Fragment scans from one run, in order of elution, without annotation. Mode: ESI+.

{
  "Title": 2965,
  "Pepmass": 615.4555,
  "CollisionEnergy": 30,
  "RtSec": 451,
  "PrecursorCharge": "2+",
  "mzs": [89.061, 133.086, 197.442, 330.937, 341.625, 401.756, 477.353, 647.244, 929.682, 1206.035],
  "intensities": [999, 705, 238, 254, 254, 260, 235, 255, 282, 268]
}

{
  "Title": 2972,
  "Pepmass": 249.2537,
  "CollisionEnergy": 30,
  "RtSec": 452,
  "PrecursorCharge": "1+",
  "mzs": [118.123, 132.138, 133.142],
  "intensities": [360, 999, 89]
}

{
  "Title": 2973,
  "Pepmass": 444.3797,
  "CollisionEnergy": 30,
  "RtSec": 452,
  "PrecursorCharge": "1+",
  "mzs": [56.049, 59.061, 60.022, 66.942, 74.923, 92.076, 176.880, 265.112, 308.770],
  "intensities": [51, 999, 70, 55, 65, 128, 84, 70, 71]
}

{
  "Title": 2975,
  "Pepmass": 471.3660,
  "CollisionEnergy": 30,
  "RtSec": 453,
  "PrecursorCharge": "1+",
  "mzs": [59.061, 85.897, 88.112, 92.007, 92.078, 174.864, 425.033, 471.366],
  "intensities": [999, 156, 175, 152, 187, 145, 154, 872]
}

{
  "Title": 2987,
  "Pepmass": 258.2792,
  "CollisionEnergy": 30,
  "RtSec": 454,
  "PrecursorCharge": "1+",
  "mzs": [58.066, 98.976, 116.986, 134.997, 158.012, 158.973, 175.985, 176.983, 177.043, 258.280],
  "intensities": [100, 999, 519, 134, 225, 152, 123, 257, 186, 206]
}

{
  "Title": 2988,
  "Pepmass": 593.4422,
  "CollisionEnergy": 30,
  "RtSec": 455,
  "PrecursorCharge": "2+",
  "mzs": [89.060, 89.965, 120.828, 133.086, 151.344, 209.379, 330.207, 377.151, 807.363, 1145.238],
  "intensities": [949, 231, 216, 999, 245, 258, 244, 240, 276, 282]
}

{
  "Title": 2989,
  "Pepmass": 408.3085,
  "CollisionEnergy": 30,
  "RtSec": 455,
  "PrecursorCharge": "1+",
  "mzs": [59.061, 81.019, 92.077, 162.890, 176.128, 250.178, 315.043, 396.099],
  "intensities": [999, 645, 315, 288, 256, 703, 255, 306]
}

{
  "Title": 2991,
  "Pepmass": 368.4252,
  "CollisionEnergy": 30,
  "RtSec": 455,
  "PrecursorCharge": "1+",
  "mzs": [59.061, 71.086, 101.060, 104.993, 111.044, 128.884, 128.954, 129.055, 147.065, 368.425],
  "intensities": [128, 168, 199, 193, 306, 155, 150, 271, 125, 999]
}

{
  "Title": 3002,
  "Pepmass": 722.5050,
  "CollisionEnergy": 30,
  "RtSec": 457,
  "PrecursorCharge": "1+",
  "mzs": [71.086, 89.060, 92.078, 176.073, 184.074, 228.252, 274.732, 313.716, 322.025, 333.063],
  "intensities": [343, 999, 592, 327, 487, 324, 325, 301, 301, 402]
}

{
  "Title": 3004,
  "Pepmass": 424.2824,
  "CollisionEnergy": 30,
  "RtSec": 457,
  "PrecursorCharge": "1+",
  "mzs": [59.061, 88.113, 89.060, 128.955, 165.114, 245.874, 255.007, 366.942],
  "intensities": [999, 669, 793, 639, 726, 732, 565, 708]
}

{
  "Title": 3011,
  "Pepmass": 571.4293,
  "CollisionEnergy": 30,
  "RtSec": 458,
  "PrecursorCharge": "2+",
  "mzs": [87.549, 89.060, 92.079, 133.086, 156.079, 177.112, 221.141, 316.930, 354.061, 916.408],
  "intensities": [190, 999, 528, 751, 291, 332, 222, 231, 232, 242]
}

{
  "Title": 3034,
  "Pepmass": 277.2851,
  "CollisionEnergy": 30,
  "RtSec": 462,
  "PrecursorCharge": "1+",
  "mzs": [57.071, 98.976, 116.986, 132.138, 134.997, 146.154, 149.023, 158.973, 176.983, 177.043],
  "intensities": [179, 999, 504, 511, 166, 873, 916, 209, 359, 213]
}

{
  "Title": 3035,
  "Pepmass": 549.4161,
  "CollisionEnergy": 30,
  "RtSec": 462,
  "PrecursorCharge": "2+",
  "mzs": [89.060, 92.079, 98.126, 136.940, 154.238, 290.421, 451.112, 465.831, 551.357, 565.395],
  "intensities": [999, 548, 249, 471, 290, 268, 270, 308, 499, 359]
}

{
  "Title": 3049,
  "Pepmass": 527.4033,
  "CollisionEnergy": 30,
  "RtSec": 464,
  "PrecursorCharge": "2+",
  "mzs": [82.796, 88.112, 89.060, 92.577, 133.086, 141.412, 409.247, 809.893, 884.055, 900.636],
  "intensities": [187, 288, 999, 175, 539, 213, 249, 225, 205, 240]
}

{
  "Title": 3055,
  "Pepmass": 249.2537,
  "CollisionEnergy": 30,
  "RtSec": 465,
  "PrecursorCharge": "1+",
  "mzs": [118.123, 132.138, 133.142],
  "intensities": [352, 999, 84]
}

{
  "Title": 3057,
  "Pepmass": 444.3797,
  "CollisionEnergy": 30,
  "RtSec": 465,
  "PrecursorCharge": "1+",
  "mzs": [59.061, 60.065, 85.102, 128.954, 130.126, 335.224],
  "intensities": [999, 45, 43, 46, 41, 53]
}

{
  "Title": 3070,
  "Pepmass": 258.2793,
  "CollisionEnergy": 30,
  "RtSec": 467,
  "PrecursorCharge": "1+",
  "mzs": [98.976, 116.986, 134.996, 140.002, 158.012, 158.972, 176.023, 176.983, 177.044, 258.279],
  "intensities": [999, 452, 136, 116, 177, 154, 105, 308, 105, 183]
}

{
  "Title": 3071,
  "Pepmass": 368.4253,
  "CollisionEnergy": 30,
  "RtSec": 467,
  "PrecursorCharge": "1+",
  "mzs": [92.079, 101.060, 102.128, 104.992, 107.967, 109.132, 111.044, 129.055, 293.129, 368.425],
  "intensities": [144, 120, 126, 197, 116, 121, 126, 186, 109, 999]
}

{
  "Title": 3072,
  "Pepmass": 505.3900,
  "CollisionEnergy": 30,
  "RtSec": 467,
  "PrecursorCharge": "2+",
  "mzs": [89.060, 94.954, 124.628, 133.086, 160.001, 211.729, 220.884, 507.330, 528.339, 631.806],
  "intensities": [382, 241, 244, 594, 247, 245, 262, 999, 285, 285]
}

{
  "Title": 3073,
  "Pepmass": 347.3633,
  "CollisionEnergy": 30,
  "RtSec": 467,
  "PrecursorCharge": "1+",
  "mzs": [59.019, 59.061, 80.949, 89.066, 104.992, 107.060, 118.123, 156.100, 230.248, 279.937],
  "intensities": [195, 355, 264, 213, 265, 201, 761, 248, 999, 268]
}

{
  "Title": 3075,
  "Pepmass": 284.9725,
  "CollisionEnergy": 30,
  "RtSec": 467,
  "mzs": [56.026, 57.071, 104.993, 120.966, 174.219, 260.777],
  "intensities": [602, 999, 853, 876, 815, 795]
}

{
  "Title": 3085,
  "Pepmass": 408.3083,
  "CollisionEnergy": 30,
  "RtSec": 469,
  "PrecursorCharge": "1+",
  "mzs": [59.061, 81.019, 92.076, 94.027, 241.919, 250.176],
  "intensities": [548, 999, 367, 289, 210, 249]
}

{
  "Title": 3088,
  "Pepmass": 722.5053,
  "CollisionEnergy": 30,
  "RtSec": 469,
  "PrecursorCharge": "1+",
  "mzs": [52.935, 71.086, 89.060, 133.086, 181.869, 184.074, 253.774, 351.264, 397.039],
  "intensities": [323, 399, 999, 583, 387, 460, 470, 410, 440]
}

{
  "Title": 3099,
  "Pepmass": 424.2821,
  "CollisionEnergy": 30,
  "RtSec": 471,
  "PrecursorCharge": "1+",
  "mzs": [59.061, 88.113, 96.922, 255.964],
  "intensities": [675, 999, 643, 443]
}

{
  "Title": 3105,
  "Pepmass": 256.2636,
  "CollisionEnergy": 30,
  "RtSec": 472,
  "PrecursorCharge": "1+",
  "mzs": [58.066, 98.976, 104.993, 116.986, 157.976, 158.013, 175.985, 176.023, 194.994, 256.263],
  "intensities": [699, 447, 413, 312, 280, 493, 600, 810, 392, 999]
}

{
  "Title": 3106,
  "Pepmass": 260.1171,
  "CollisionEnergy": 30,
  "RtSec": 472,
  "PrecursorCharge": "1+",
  "mzs": [98.976, 116.986, 132.139, 146.154, 158.012, 158.973, 160.046, 176.983, 177.043, 258.279],
  "intensities": [999, 510, 554, 128, 168, 199, 143, 271, 172, 135]
}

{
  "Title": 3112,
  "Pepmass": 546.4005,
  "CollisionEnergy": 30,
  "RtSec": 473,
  "mzs": [59.061, 61.049, 73.899, 89.060, 133.086, 136.940, 488.535],
  "intensities": [576, 321, 331, 999, 810, 830, 452]
}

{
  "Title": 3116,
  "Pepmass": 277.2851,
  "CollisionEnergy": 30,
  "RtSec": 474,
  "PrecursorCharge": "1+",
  "mzs": [57.071, 98.976, 116.986, 132.139, 134.996, 146.154, 149.023, 158.972, 176.983, 177.043],
  "intensities": [227, 999, 514, 335, 222, 811, 824, 181, 338, 256]
}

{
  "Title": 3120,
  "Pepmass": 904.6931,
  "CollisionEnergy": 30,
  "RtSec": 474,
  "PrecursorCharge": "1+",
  "mzs": [89.060, 92.078, 108.950, 133.086, 388.688, 690.808],
  "intensities": [797, 999, 448, 797, 705, 582]
}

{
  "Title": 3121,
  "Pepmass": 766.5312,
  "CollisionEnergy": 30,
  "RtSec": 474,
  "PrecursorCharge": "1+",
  "mzs": [53.970, 54.046, 71.086, 89.060, 119.927, 184.073, 264.800, 440.343, 461.403],
  "intensities": [382, 378, 546, 999, 424, 912, 458, 516, 552]
}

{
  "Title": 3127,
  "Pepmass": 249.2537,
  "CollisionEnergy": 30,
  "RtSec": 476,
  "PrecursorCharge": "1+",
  "mzs": [118.123, 132.138, 133.142],
  "intensities": [352, 999, 86]
}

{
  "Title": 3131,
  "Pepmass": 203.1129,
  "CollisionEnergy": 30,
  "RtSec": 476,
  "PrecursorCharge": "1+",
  "mzs": [57.071, 98.976, 114.983, 116.986, 118.968, 119.019, 149.023, 163.968, 176.983, 177.981],
  "intensities": [440, 670, 290, 433, 305, 460, 999, 299, 579, 450]
}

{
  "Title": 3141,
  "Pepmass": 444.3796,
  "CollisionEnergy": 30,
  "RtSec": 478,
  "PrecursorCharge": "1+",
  "mzs": [59.061, 92.077],
  "intensities": [999, 76]
}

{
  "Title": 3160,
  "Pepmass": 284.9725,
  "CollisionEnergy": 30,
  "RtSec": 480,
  "mzs": [57.071, 83.087, 97.102, 104.993, 111.117, 120.967, 121.844, 164.859, 203.027, 249.186],
  "intensities": [607, 474, 480, 999, 630, 564, 499, 464, 517, 832]
}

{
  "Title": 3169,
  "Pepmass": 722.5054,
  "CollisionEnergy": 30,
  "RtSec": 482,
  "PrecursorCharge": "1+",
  "mzs": [77.007, 77.108, 89.060, 130.915, 133.086, 184.074, 280.123, 662.174],
  "intensities": [349, 400, 788, 337, 999, 701, 407, 501]
}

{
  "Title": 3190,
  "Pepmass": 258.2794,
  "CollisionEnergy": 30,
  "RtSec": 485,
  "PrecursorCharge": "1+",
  "mzs": [98.976, 116.986, 134.997, 140.002, 158.013, 158.973, 175.985, 176.983, 177.043, 258.280],
  "intensities": [999, 440, 116, 113, 145, 108, 89, 270, 125, 156]
}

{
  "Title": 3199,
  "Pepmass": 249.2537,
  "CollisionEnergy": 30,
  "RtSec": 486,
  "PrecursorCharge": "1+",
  "mzs": [118.123, 132.138, 133.142],
  "intensities": [370, 999, 84]
}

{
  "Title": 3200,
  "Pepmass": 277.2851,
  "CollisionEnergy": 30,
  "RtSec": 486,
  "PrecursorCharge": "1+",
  "mzs": [57.071, 98.976, 116.986, 132.138, 146.154, 149.023, 158.973, 176.983, 177.018, 177.043],
  "intensities": [229, 999, 406, 384, 866, 942, 169, 343, 166, 288]
}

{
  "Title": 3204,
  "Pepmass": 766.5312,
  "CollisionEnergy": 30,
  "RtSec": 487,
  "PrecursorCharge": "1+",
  "mzs": [87.045, 89.060, 92.079, 138.885, 146.829, 184.074, 228.187, 231.257, 247.207, 624.635],
  "intensities": [353, 858, 983, 350, 360, 999, 369, 343, 412, 449]
}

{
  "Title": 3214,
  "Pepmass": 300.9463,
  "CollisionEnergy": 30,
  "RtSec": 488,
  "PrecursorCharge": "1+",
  "mzs": [56.958, 70.056, 80.948, 92.077, 123.118, 136.940, 162.043, 240.231, 248.915],
  "intensities": [161, 215, 297, 217, 233, 876, 193, 999, 243]
}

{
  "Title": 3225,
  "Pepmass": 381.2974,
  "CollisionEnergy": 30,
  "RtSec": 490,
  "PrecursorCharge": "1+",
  "mzs": [53.001, 59.061, 76.058, 80.949, 81.071, 92.077, 105.092, 109.128, 136.940, 381.296],
  "intensities": [275, 307, 281, 318, 441, 441, 301, 285, 999, 962]
}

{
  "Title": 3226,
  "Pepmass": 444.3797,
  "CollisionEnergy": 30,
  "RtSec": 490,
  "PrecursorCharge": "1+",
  "mzs": [59.061, 92.074, 92.079, 107.062, 119.860, 253.172, 316.266],
  "intensities": [999, 106, 156, 75, 85, 75, 78]
}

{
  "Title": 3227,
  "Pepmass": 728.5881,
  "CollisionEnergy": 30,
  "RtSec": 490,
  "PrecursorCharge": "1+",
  "mzs": [74.920, 89.060, 92.076, 92.082, 133.086, 184.074, 526.692, 702.281],
  "intensities": [268, 999, 455, 271, 330, 478, 313, 379]
}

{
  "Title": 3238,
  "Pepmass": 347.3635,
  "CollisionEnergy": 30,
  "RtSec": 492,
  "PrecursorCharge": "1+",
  "mzs": [58.995, 59.061, 82.946, 118.123, 230.248],
  "intensities": [233, 271, 271, 999, 843]
}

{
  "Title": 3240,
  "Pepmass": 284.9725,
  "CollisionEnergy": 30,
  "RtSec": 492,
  "mzs": [51.967, 57.071, 59.061, 104.993, 107.968, 116.975, 120.967, 131.004, 198.841, 249.183],
  "intensities": [496, 538, 549, 948, 669, 573, 957, 608, 618, 999]
}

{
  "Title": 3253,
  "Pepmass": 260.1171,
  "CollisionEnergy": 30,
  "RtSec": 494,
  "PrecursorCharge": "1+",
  "mzs": [98.976, 116.986, 132.139, 134.996, 146.154, 158.013, 158.972, 160.045, 176.983, 177.043],
  "intensities": [999, 579, 444, 147, 98, 146, 158, 123, 288, 100]
}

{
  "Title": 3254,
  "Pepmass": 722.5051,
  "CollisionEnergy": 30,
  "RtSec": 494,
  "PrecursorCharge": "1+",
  "mzs": [71.086, 89.060, 95.073, 133.086, 184.074, 241.064, 353.084, 573.221, 621.299],
  "intensities": [301, 999, 290, 488, 458, 281, 298, 321, 326]
}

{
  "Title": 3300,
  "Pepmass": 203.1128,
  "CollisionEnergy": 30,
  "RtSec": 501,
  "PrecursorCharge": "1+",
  "mzs": [57.071, 98.976, 116.986, 118.968, 135.956, 149.023, 163.968, 176.982, 177.980, 181.979],
  "intensities": [389, 924, 418, 493, 422, 999, 705, 734, 880, 635]
}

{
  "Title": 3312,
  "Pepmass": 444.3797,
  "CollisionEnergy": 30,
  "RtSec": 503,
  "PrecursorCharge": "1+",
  "mzs": [53.512, 54.343, 56.913, 59.061, 61.187, 114.894],
  "intensities": [89, 82, 77, 999, 110, 130]
}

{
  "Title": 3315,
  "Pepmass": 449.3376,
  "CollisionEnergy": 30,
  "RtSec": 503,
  "mzs": [59.061, 120.967, 136.940],
  "intensities": [999, 63, 43]
}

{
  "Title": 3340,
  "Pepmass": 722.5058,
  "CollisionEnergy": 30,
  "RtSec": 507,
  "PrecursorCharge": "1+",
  "mzs": [63.081, 88.935, 89.060, 133.086, 184.073],
  "intensities": [297, 455, 999, 495, 599]
}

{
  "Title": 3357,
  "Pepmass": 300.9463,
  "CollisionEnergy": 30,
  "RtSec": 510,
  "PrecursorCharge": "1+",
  "mzs": [80.949, 92.079, 136.940, 240.232],
  "intensities": [197, 128, 999, 547]
}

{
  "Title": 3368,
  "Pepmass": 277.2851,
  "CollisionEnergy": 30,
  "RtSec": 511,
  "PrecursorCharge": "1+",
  "mzs": [98.976, 116.986, 132.138, 146.154, 149.023, 158.972, 176.023, 176.983, 177.043, 194.993],
  "intensities": [999, 513, 307, 635, 670, 164, 176, 317, 271, 142]
}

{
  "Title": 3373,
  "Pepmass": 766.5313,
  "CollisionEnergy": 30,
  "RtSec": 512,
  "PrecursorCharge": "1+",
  "mzs": [71.086, 89.060, 92.078, 121.160, 142.143, 184.074, 264.807, 310.271, 488.793],
  "intensities": [551, 500, 471, 456, 510, 999, 568, 502, 600]
}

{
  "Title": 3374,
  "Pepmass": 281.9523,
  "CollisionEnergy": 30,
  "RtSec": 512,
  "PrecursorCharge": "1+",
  "mzs": [57.071, 98.976, 104.993, 116.986, 135.957, 149.024, 176.983, 177.018, 177.043, 195.989],
  "intensities": [192, 999, 303, 290, 130, 557, 276, 118, 169, 110]
}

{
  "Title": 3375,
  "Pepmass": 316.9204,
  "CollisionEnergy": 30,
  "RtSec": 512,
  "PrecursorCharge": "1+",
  "mzs": [102.092, 136.940, 144.884, 229.971, 242.059, 256.263],
  "intensities": [999, 889, 410, 435, 413, 695]
}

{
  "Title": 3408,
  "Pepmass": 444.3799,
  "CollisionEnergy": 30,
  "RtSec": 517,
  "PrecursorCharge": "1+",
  "mzs": [59.061, 171.979, 371.015, 385.227],
  "intensities": [999, 153, 155, 136]
}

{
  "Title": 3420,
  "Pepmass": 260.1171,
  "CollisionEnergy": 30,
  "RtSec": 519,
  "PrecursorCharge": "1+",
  "mzs": [98.976, 116.986, 132.138, 134.997, 140.002, 158.012, 158.972, 160.046, 176.983, 177.043],
  "intensities": [999, 473, 279, 142, 127, 141, 173, 147, 266, 100]
}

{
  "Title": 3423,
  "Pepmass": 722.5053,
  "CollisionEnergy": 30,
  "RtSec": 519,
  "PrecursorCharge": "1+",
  "mzs": [71.086, 89.060, 92.075, 92.081, 122.123, 133.086, 155.936, 184.073, 330.291, 525.410],
  "intensities": [716, 761, 590, 517, 503, 649, 522, 999, 602, 533]
}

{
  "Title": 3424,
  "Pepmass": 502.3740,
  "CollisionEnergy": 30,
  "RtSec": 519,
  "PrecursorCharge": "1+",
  "mzs": [59.061, 104.993, 119.013, 219.771, 234.013, 235.148, 246.229, 369.866],
  "intensities": [999, 835, 699, 878, 699, 700, 793, 776]
}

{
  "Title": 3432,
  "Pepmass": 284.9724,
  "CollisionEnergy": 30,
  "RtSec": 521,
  "mzs": [57.071, 58.066, 59.061, 73.088, 92.078, 104.993, 107.967, 120.966, 148.995, 260.116],
  "intensities": [375, 402, 422, 360, 431, 999, 391, 827, 351, 378]
}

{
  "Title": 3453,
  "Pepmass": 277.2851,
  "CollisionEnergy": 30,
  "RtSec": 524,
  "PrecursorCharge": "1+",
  "mzs": [98.976, 116.986, 132.138, 146.154, 149.023, 158.013, 158.973, 176.983, 177.018, 177.043],
  "intensities": [999, 429, 225, 441, 428, 142, 159, 329, 194, 218]
}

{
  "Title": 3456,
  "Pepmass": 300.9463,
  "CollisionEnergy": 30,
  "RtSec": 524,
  "mzs": [136.850, 136.940, 240.232, 276.036],
  "intensities": [147, 729, 999, 186]
}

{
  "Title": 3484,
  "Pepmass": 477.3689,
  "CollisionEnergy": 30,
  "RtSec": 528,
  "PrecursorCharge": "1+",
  "mzs": [59.061, 88.113, 298.325, 382.170, 394.301, 427.848],
  "intensities": [999, 356, 158, 188, 256, 161]
}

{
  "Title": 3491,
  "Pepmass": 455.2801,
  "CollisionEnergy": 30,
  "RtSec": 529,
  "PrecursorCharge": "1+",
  "mzs": [102.129, 132.171, 133.085, 216.259, 325.251, 378.970, 413.271],
  "intensities": [717, 755, 668, 654, 815, 712, 999]
}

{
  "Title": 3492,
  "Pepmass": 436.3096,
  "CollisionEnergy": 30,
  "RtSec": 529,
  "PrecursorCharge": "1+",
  "mzs": [56.420, 64.009, 73.918, 77.428, 156.965],
  "intensities": [789, 804, 890, 902, 999]
}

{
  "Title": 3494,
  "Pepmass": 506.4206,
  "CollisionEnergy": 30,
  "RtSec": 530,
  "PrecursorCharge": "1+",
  "mzs": [88.113, 92.078, 110.929, 140.075, 174.998, 474.185],
  "intensities": [999, 379, 165, 172, 196, 223]
}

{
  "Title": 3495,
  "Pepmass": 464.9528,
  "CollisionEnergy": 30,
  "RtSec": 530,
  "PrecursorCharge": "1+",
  "mzs": [51.324, 51.326, 54.997, 73.373, 85.773, 121.222, 128.573, 136.940],
  "intensities": [178, 153, 139, 143, 188, 190, 180, 999]
}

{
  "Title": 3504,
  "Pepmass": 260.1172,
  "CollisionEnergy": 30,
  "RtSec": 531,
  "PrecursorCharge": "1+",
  "mzs": [98.976, 116.986, 132.138, 134.997, 140.002, 158.012, 158.973, 160.045, 176.983, 177.043],
  "intensities": [999, 478, 215, 148, 127, 164, 187, 135, 257, 120]
}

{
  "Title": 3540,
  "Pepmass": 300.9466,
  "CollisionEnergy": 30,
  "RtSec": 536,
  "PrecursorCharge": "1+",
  "mzs": [62.983, 63.889, 65.009, 92.076, 115.904, 136.940, 240.232],
  "intensities": [285, 191, 204, 338, 250, 999, 747]
}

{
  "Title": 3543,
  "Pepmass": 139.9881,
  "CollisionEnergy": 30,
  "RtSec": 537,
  "mzs": [56.050, 57.071, 58.066, 70.066, 72.082, 84.081, 86.097],
  "intensities": [177, 72, 999, 85, 361, 236, 41]
}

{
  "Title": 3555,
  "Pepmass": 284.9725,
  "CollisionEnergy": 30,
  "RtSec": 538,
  "mzs": [56.945, 69.071, 83.086, 85.037, 93.071, 101.951, 104.993, 111.117, 120.966, 181.977],
  "intensities": [268, 340, 343, 310, 418, 339, 987, 418, 999, 369]
}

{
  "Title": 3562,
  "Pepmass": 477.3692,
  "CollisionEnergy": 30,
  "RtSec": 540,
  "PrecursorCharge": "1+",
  "mzs": [59.061, 88.113, 92.076, 92.080, 170.204, 227.924, 279.161, 282.296, 392.802, 392.857],
  "intensities": [999, 189, 146, 151, 150, 156, 143, 141, 179, 155]
}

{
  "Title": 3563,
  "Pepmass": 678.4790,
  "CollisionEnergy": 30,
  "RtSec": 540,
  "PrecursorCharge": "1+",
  "mzs": [71.086, 89.060, 127.901, 133.086, 184.073, 264.984, 310.117, 338.783, 410.201, 498.336],
  "intensities": [425, 999, 417, 438, 519, 504, 410, 405, 449, 518]
}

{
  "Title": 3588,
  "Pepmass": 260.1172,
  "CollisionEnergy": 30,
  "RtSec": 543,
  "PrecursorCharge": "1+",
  "mzs": [98.976, 116.986, 132.138, 134.997, 140.002, 158.012, 158.972, 160.046, 176.983, 177.042],
  "intensities": [999, 468, 249, 114, 99, 178, 185, 149, 285, 103]
}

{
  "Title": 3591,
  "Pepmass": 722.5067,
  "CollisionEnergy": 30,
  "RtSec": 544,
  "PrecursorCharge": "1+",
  "mzs": [79.076, 80.949, 82.016, 89.061, 92.077, 133.086, 148.176, 182.848, 184.073, 658.882],
  "intensities": [340, 397, 419, 692, 764, 695, 365, 479, 999, 506]
}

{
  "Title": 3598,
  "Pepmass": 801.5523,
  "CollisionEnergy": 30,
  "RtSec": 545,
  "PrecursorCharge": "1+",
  "mzs": [184.073, 219.174, 220.178, 777.844],
  "intensities": [135, 999, 133, 44]
}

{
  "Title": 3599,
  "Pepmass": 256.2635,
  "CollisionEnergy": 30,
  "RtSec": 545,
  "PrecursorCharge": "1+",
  "mzs": [98.976, 104.993, 116.986, 157.975, 158.012, 171.944, 175.985, 176.023, 194.994, 256.263],
  "intensities": [999, 515, 266, 279, 707, 481, 757, 928, 400, 549]
}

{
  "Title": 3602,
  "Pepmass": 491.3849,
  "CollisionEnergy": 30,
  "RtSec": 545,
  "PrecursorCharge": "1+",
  "mzs": [59.061, 92.076, 166.987, 339.312, 346.740],
  "intensities": [999, 292, 96, 120, 107]
}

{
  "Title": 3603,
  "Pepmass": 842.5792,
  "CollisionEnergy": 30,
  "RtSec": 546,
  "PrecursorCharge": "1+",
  "mzs": [59.061, 62.989, 92.078, 174.829, 184.073, 358.087, 410.065, 485.199, 569.018, 835.800],
  "intensities": [999, 58, 149, 75, 181, 82, 71, 86, 97, 104]
}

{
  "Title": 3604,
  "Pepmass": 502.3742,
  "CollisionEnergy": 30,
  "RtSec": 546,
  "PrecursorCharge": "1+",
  "mzs": [59.061, 74.916, 156.121, 207.073, 474.701],
  "intensities": [999, 538, 636, 749, 616]
}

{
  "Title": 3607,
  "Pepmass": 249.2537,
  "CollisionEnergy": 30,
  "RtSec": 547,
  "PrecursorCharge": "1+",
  "mzs": [118.123, 132.138, 133.142],
  "intensities": [364, 999, 85]
}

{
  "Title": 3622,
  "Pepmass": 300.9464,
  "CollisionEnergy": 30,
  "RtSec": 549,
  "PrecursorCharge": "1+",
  "mzs": [80.948, 92.079, 102.092, 136.940, 240.232],
  "intensities": [278, 193, 284, 999, 792]
}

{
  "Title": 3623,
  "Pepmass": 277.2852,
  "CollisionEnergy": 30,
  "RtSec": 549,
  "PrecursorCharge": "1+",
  "mzs": [98.976, 116.986, 132.138, 146.154, 149.023, 158.972, 176.983, 177.019, 177.043, 194.993],
  "intensities": [999, 410, 211, 545, 442, 178, 357, 205, 240, 199]
}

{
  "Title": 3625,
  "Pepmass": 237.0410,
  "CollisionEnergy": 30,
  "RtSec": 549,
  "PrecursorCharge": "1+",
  "mzs": [118.123, 119.126, 132.138],
  "intensities": [999, 77, 104]
}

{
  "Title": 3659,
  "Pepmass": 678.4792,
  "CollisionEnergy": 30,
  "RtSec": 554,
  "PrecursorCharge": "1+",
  "mzs": [50.974, 71.086, 89.060, 133.086, 184.073, 235.275, 269.001, 628.739],
  "intensities": [290, 406, 999, 408, 586, 335, 318, 346]
}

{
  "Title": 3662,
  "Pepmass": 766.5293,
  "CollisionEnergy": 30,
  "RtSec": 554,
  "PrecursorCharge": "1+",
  "mzs": [89.060, 130.874, 184.074, 191.036, 294.362, 412.398, 427.666],
  "intensities": [283, 222, 999, 300, 307, 287, 258]
}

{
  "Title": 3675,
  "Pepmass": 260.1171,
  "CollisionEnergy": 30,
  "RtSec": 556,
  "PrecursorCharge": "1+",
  "mzs": [98.976, 116.986, 117.022, 132.138, 134.997, 158.012, 158.972, 160.045, 176.983, 177.043],
  "intensities": [999, 464, 94, 243, 156, 161, 172, 134, 276, 113]
}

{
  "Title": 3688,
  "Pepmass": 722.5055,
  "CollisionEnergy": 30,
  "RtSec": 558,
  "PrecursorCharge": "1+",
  "mzs": [88.063, 89.060, 140.180, 148.120, 184.073, 348.823, 657.074],
  "intensities": [286, 649, 265, 316, 999, 308, 313]
}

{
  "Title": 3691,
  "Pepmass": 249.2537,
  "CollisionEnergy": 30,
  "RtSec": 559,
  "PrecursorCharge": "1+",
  "mzs": [118.123, 132.138, 133.142],
  "intensities": [354, 999, 77]
}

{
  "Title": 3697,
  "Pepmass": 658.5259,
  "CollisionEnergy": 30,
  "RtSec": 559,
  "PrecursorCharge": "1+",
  "mzs": [66.901, 95.086, 111.045, 185.081, 284.915, 495.440, 608.062],
  "intensities": [498, 657, 636, 702, 618, 999, 613]
}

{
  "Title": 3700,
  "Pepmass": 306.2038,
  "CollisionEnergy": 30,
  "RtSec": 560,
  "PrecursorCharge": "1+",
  "mzs": [56.048, 59.062, 63.886, 77.871, 83.022, 104.992, 107.967, 304.299],
  "intensities": [633, 635, 618, 760, 709, 721, 999, 898]
}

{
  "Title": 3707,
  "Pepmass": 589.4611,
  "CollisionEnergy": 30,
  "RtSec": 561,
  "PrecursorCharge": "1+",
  "mzs": [59.061, 80.004, 89.060, 92.077, 133.086, 138.928, 251.923, 252.044, 561.816, 579.794],
  "intensities": [999, 52, 140, 95, 126, 53, 55, 58, 68, 58]
}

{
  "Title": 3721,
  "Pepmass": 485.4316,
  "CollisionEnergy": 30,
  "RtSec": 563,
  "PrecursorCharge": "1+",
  "mzs": [59.061, 82.947, 92.077, 102.092, 115.056, 124.974, 129.055, 307.210, 364.398, 374.120],
  "intensities": [999, 126, 208, 156, 135, 132, 132, 119, 131, 129]
}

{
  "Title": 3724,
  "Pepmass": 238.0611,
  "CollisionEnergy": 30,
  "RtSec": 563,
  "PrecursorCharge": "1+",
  "mzs": [118.123, 119.126, 132.138],
  "intensities": [999, 110, 108]
}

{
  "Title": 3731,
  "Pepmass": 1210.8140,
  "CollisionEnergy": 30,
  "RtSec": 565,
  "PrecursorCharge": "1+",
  "mzs": [203.107, 219.174, 259.169, 260.173, 527.298],
  "intensities": [138, 66, 999, 221, 41]
}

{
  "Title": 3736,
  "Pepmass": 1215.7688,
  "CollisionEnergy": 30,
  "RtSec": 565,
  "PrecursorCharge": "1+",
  "mzs": [259.169, 260.172, 505.037, 913.455, 1194.324, 1215.773],
  "intensities": [519, 248, 194, 213, 226, 999]
}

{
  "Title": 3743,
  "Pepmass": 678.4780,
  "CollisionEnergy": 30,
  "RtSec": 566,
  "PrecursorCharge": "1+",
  "mzs": [89.060, 92.075, 92.081, 133.086, 147.075, 184.076, 237.919, 284.973, 491.869, 509.555],
  "intensities": [993, 999, 973, 924, 532, 522, 544, 556, 532, 555]
}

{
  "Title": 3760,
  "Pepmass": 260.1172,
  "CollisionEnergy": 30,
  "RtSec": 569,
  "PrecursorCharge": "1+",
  "mzs": [98.976, 116.986, 132.139, 134.997, 158.013, 158.973, 160.045, 176.023, 176.983, 177.043],
  "intensities": [999, 423, 189, 105, 137, 165, 150, 112, 291, 106]
}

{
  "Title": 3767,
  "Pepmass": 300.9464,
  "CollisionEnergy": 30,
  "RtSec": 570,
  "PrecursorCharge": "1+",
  "mzs": [66.948, 80.949, 84.058, 102.092, 114.057, 136.940, 191.887, 240.232],
  "intensities": [188, 176, 214, 361, 212, 999, 217, 833]
}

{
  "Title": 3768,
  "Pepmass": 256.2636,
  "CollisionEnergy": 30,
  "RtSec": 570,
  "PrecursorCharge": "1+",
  "mzs": [98.976, 104.993, 116.986, 153.934, 158.012, 171.944, 175.985, 176.023, 194.993, 256.263],
  "intensities": [807, 617, 460, 381, 501, 703, 999, 837, 651, 598]
}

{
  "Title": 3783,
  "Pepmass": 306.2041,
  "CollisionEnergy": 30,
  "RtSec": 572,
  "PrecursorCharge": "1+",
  "mzs": [59.061, 74.037, 80.949, 92.077, 116.124, 120.958, 304.301],
  "intensities": [666, 495, 562, 659, 558, 497, 999]
}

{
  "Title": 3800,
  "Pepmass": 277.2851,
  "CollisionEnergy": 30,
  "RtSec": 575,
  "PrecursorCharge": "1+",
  "mzs": [98.976, 116.986, 132.138, 146.154, 149.023, 158.012, 158.973, 176.983, 177.043, 194.993],
  "intensities": [999, 534, 237, 430, 436, 184, 226, 432, 234, 205]
}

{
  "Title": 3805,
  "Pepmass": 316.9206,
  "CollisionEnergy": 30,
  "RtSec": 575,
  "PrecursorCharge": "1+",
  "mzs": [80.948, 102.092, 136.940, 156.039, 165.956, 171.946, 256.262],
  "intensities": [163, 363, 999, 150, 154, 176, 390]
}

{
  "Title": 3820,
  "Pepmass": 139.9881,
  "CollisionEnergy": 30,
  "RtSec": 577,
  "mzs": [56.050, 57.071, 58.066, 70.066, 72.082, 84.081],
  "intensities": [190, 71, 999, 83, 380, 241]
}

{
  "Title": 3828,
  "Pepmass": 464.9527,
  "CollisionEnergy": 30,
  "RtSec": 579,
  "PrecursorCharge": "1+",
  "mzs": [85.102, 92.077, 107.967, 115.108, 136.940, 171.208, 343.083, 393.083],
  "intensities": [273, 540, 477, 279, 999, 217, 236, 267]
}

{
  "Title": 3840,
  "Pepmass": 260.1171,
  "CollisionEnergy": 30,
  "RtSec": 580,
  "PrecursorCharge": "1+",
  "mzs": [98.976, 116.986, 132.138, 134.996, 158.013, 158.973, 160.045, 176.023, 176.983, 177.044],
  "intensities": [999, 528, 252, 154, 185, 162, 189, 93, 326, 97]
}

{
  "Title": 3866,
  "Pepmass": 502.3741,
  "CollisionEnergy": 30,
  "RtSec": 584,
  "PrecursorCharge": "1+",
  "mzs": [59.061, 66.987, 102.128, 107.967, 114.885, 248.764, 295.925, 434.257, 475.425],
  "intensities": [999, 630, 989, 585, 641, 616, 646, 625, 693]
}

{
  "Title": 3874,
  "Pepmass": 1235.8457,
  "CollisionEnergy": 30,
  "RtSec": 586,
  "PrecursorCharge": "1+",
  "mzs": [92.077, 132.144, 190.001, 190.219, 486.481],
  "intensities": [999, 188, 232, 212, 220]
}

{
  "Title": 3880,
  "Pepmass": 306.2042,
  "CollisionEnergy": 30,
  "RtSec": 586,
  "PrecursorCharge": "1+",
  "mzs": [52.060, 59.061, 80.949, 141.926, 279.350, 298.209, 304.300],
  "intensities": [374, 739, 999, 423, 455, 590, 567]
}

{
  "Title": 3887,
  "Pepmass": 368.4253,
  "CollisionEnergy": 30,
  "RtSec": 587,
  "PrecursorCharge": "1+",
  "mzs": [57.071, 71.086, 92.077, 102.128, 107.968, 111.044, 120.966, 129.055, 147.066, 368.425],
  "intensities": [119, 135, 168, 103, 95, 110, 119, 203, 101, 999]
}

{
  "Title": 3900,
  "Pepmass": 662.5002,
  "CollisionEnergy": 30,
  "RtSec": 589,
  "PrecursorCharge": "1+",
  "mzs": [64.957, 69.040, 84.049, 92.077, 127.941, 136.062, 136.072, 136.940, 341.329, 564.779],
  "intensities": [106, 89, 100, 295, 99, 999, 155, 161, 116, 118]
}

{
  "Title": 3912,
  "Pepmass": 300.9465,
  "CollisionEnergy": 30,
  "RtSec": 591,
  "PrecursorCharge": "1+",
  "mzs": [61.088, 62.982, 92.074, 92.080, 135.957, 136.940, 240.232],
  "intensities": [158, 144, 235, 475, 208, 999, 749]
}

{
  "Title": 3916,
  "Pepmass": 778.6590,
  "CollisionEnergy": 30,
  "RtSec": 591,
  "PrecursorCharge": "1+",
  "mzs": [72.026, 144.882, 184.074, 239.058, 243.017, 255.053, 271.048, 272.050, 422.904, 728.243],
  "intensities": [209, 213, 999, 553, 597, 646, 776, 338, 215, 261]
}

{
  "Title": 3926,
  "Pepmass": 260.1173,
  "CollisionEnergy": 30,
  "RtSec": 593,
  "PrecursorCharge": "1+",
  "mzs": [96.922, 98.976, 116.986, 132.139, 134.997, 158.013, 158.973, 160.046, 176.983, 177.043],
  "intensities": [105, 999, 503, 297, 117, 194, 208, 168, 339, 118]
}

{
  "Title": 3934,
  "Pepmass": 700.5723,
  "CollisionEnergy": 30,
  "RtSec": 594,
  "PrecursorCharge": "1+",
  "mzs": [57.071, 81.070, 83.086, 85.102, 95.086, 111.044, 184.074, 185.081, 427.305, 537.489],
  "intensities": [494, 563, 521, 477, 772, 491, 455, 999, 426, 957]
}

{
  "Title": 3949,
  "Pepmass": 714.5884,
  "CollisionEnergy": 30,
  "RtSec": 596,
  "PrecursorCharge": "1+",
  "mzs": [57.071, 59.061, 92.078, 95.086, 136.940, 184.073, 213.112, 374.984, 441.320, 712.936],
  "intensities": [410, 468, 350, 355, 552, 896, 999, 434, 452, 367]
}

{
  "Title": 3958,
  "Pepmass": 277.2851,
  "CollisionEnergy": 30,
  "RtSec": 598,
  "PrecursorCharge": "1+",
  "mzs": [98.976, 116.986, 132.138, 146.154, 149.023, 176.023, 176.983, 177.018, 177.043, 194.993],
  "intensities": [999, 485, 267, 488, 495, 221, 459, 268, 233, 220]
}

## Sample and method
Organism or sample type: Homo sapiens
Instrument: Thermo Q Exactive Orbitrap
Strain: K562
Material: cultured cells
Genotype: IFITM3 overexpression
This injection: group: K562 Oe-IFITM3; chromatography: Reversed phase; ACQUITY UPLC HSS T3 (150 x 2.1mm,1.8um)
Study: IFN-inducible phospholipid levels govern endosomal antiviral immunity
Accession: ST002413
